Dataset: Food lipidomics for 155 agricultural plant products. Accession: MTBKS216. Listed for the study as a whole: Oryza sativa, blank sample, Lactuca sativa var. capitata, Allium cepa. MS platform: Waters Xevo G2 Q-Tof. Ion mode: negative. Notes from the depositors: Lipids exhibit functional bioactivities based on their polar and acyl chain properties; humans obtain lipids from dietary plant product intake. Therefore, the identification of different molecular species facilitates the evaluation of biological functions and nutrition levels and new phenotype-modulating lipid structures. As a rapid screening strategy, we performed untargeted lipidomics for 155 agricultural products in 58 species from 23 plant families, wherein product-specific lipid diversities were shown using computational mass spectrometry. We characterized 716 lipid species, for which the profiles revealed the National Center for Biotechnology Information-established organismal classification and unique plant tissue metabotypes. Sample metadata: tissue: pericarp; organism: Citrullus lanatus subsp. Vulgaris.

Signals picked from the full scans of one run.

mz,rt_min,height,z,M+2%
158.977,7.55,7.6e2,-,-
109.041,7.58,1.3e3,-,-
176.845,7.59,1.4e3,-,-
100.934,7.63,8.8e2,-,-
197.809,7.65,8.6e2,-,-
195.814,7.67,6.9e2,-,-
197.807,7.76,8.6e2,-,-
176.843,7.83,1.4e3,-,-
109.041,7.84,9.8e2,-,-
536.545,7.85,1.1e3,-,-
1263.977,7.85,7.6e2,-,-
180.840,7.86,9.9e2,-,-
535.546,7.86,2.2e3,1,-
195.811,7.86,7.1e2,-,-
158.975,7.86,1.0e3,-,-
749.620,7.87,2.8e3,1,-
299.201,7.87,6.9e2,-,-
748.617,7.88,5.0e3,-,-
178.842,7.91,2.6e3,-,-
100.933,7.96,1.0e3,-,-
158.976,8.01,9.7e2,-,-
195.812,8.01,7.2e2,-,-
195.811,8.07,7.2e2,-,-
197.809,8.08,9.8e2,-,-
176.844,8.08,1.4e3,-,-
158.976,8.11,7.6e2,-,-
180.841,8.13,8.9e2,-,-
197.804,8.16,6.8e2,-,-
109.041,8.19,8.0e2,-,-
158.974,8.22,9.0e2,-,-
197.808,8.23,7.3e2,-,-
176.846,8.32,1.1e3,-,-
109.043,8.34,9.1e2,-,-
563.577,8.36,8.3e2,1,-
197.806,8.36,6.9e2,-,-
109.040,8.39,1.0e3,-,-
158.975,8.42,1.1e3,-,-
123.053,8.45,8.9e2,-,-
100.934,8.46,8.9e2,-,-
176.844,8.59,1.7e3,-,-
178.840,8.63,1.7e3,-,-
100.933,8.68,8.5e2,-,-
197.810,8.68,7.3e2,-,-
299.204,8.75,6.8e2,-,-
299.200,8.76,8.5e2,-,-
197.808,8.78,1.0e3,-,-
100.934,8.79,8.9e2,-,-
195.811,8.80,7.4e2,-,-
109.040,8.92,1.2e3,-,-
299.197,8.93,7.2e2,-,-
178.842,8.93,2.2e3,-,-
197.807,8.95,8.3e2,-,-
144.878,8.96,7.3e2,-,-
180.840,9.00,1.1e3,-,-
180.842,9.04,8.3e2,-,-
176.843,9.07,1.4e3,-,-
158.976,9.10,8.6e2,-,-
197.808,9.11,6.8e2,-,-
109.041,9.13,1.2e3,-,-
299.200,9.18,6.8e2,-,-
320.705,9.19,7.0e2,-,-
180.840,9.21,8.5e2,-,-
158.975,9.22,7.3e2,-,-
100.933,9.23,1.1e3,-,-
158.976,9.27,7.7e2,1,-
195.813,9.29,7.3e2,-,-
974.806,9.34,8.6e2,-,-
197.811,9.34,7.3e2,-,-
197.807,9.34,7.6e2,-,-
180.838,9.36,1.0e3,-,-
176.843,9.37,1.5e3,-,-
299.202,9.40,9.0e2,-,-
197.807,9.49,7.4e2,-,-
180.841,9.53,9.0e2,-,-
109.041,9.54,9.4e2,-,-
178.842,9.58,2.0e3,-,-
158.975,9.61,7.7e2,-,-
299.202,9.61,7.1e2,-,-
176.843,9.67,1.5e3,-,-
158.975,9.73,7.6e2,-,-
197.806,9.74,7.6e2,-,-
100.934,9.80,7.1e2,-,-
100.930,9.84,7.0e2,-,-
299.199,9.86,7.3e2,-,-
109.043,9.86,8.0e2,-,-
146.964,9.89,8.8e2,-,-
299.205,9.91,6.7e2,-,-
180.840,9.92,1.2e3,-,-
197.807,9.93,6.7e2,-,-
178.842,9.94,2.4e3,-,-
109.040,9.98,1.1e3,-,-
299.201,9.98,6.9e2,1,-
100.933,9.98,6.6e2,-,-
197.805,10.01,8.4e2,-,-
158.975,10.01,6.8e2,-,-
197.806,10.11,6.7e2,-,-
197.809,10.14,7.3e2,-,-
100.933,10.17,8.6e2,-,-
197.807,10.20,7.4e2,-,-
158.974,10.21,7.1e2,-,-
109.040,10.25,1.3e3,-,-
197.808,10.26,6.6e2,-,-
158.978,10.28,7.7e2,-,-
176.843,10.44,1.6e3,-,-
299.202,10.45,7.9e2,-,-
195.813,10.46,7.1e2,-,-
109.041,10.47,9.0e2,-,-
158.976,10.49,7.1e2,-,-
180.840,10.50,1.0e3,-,-
146.964,10.56,7.4e2,-,-
178.842,10.63,2.1e3,-,-
197.809,10.64,8.3e2,-,-
158.973,10.66,6.8e2,-,-
100.933,10.79,7.8e2,-,-
178.842,10.80,2.1e3,-,-
180.840,10.81,1.1e3,-,-
109.040,10.90,9.8e2,-,-
197.807,10.90,7.6e2,-,-
180.841,10.97,9.4e2,-,-
219.845,11.04,6.7e2,-,-
197.808,11.06,7.5e2,-,-
109.041,11.14,7.9e2,-,-
180.840,11.18,1.1e3,-,-
109.042,11.24,8.6e2,-,-
195.811,11.30,7.6e2,-,-
109.042,11.38,6.7e2,-,-
180.840,11.38,1.1e3,-,-
176.843,11.39,1.3e3,-,-
158.976,11.44,7.9e2,-,-
158.972,11.50,8.0e2,-,-
100.933,11.56,6.6e2,-,-
176.843,11.67,1.4e3,-,-
180.841,11.69,8.8e2,-,-
178.842,11.78,2.1e3,-,-
176.843,11.82,1.6e3,-,-
180.839,11.88,1.2e3,-,-
100.934,11.91,6.6e2,-,-
180.840,12.00,9.3e2,-,-
180.841,12.06,9.3e2,-,-
197.806,12.06,7.1e2,-,-
180.838,12.13,1.0e3,-,-
109.040,12.20,9.9e2,-,-
100.933,12.24,8.6e2,-,-
299.206,12.30,7.7e2,-,-
146.964,12.33,8.3e2,-,-
109.039,12.34,7.1e2,-,-
100.933,12.36,7.1e2,-,-
109.040,12.50,8.6e2,-,-
100.933,12.50,7.7e2,-,-
180.840,12.54,9.9e2,-,-
178.842,12.75,2.3e3,-,-
320.715,12.75,6.8e2,-,-
243.897,12.79,6.6e2,-,-
109.041,12.82,9.1e2,-,-
180.839,12.86,1.3e3,-,-
669.449,12.87,8.9e2,1,48
146.965,12.90,6.8e2,-,-
176.843,12.93,1.5e3,-,-
320.717,12.94,7.3e2,-,-
174.953,12.99,8.3e2,-,-
322.712,13.03,6.8e2,-,-
180.838,13.08,8.5e2,-,-
174.955,13.10,7.0e2,-,-
187.860,13.27,6.7e2,-,-
109.037,13.28,6.6e2,-,-
180.925,13.36,8.4e2,-,-
180.839,13.36,7.4e2,-,-
219.845,13.39,6.7e2,-,-
176.846,13.41,9.1e2,-,-
178.843,13.42,1.3e3,-,-
187.862,13.44,8.0e2,-,-
182.923,13.45,7.3e2,-,-
176.843,13.47,8.4e2,-,-
132.868,13.47,8.0e2,-,-
180.925,13.51,9.6e2,-,-
134.866,13.52,7.8e2,-,-
134.868,13.53,6.8e2,-,-
182.921,13.60,7.3e2,-,-
178.841,13.64,1.1e3,-,-
168.886,13.67,8.4e2,-,-
180.921,13.68,8.0e2,-,-
178.842,13.70,1.1e3,-,-
180.923,13.72,6.8e2,-,-
187.861,13.75,8.4e2,-,-
180.840,13.86,7.3e2,-,-
178.842,13.88,1.3e3,-,-
178.845,13.90,9.4e2,-,-
180.924,13.90,7.1e2,-,-
176.843,13.93,1.2e3,-,-
109.041,13.94,9.0e2,-,-
197.809,13.98,7.0e2,-,-
187.862,14.04,7.1e2,-,-
134.867,14.04,7.1e2,-,-
109.040,14.13,1.1e3,-,-
180.838,14.15,6.7e2,-,-
109.043,14.21,7.4e2,-,-
210.948,14.23,6.7e2,-,-
197.808,14.28,7.3e2,-,-
219.842,14.40,7.7e2,-,-
176.842,14.42,8.6e2,-,-
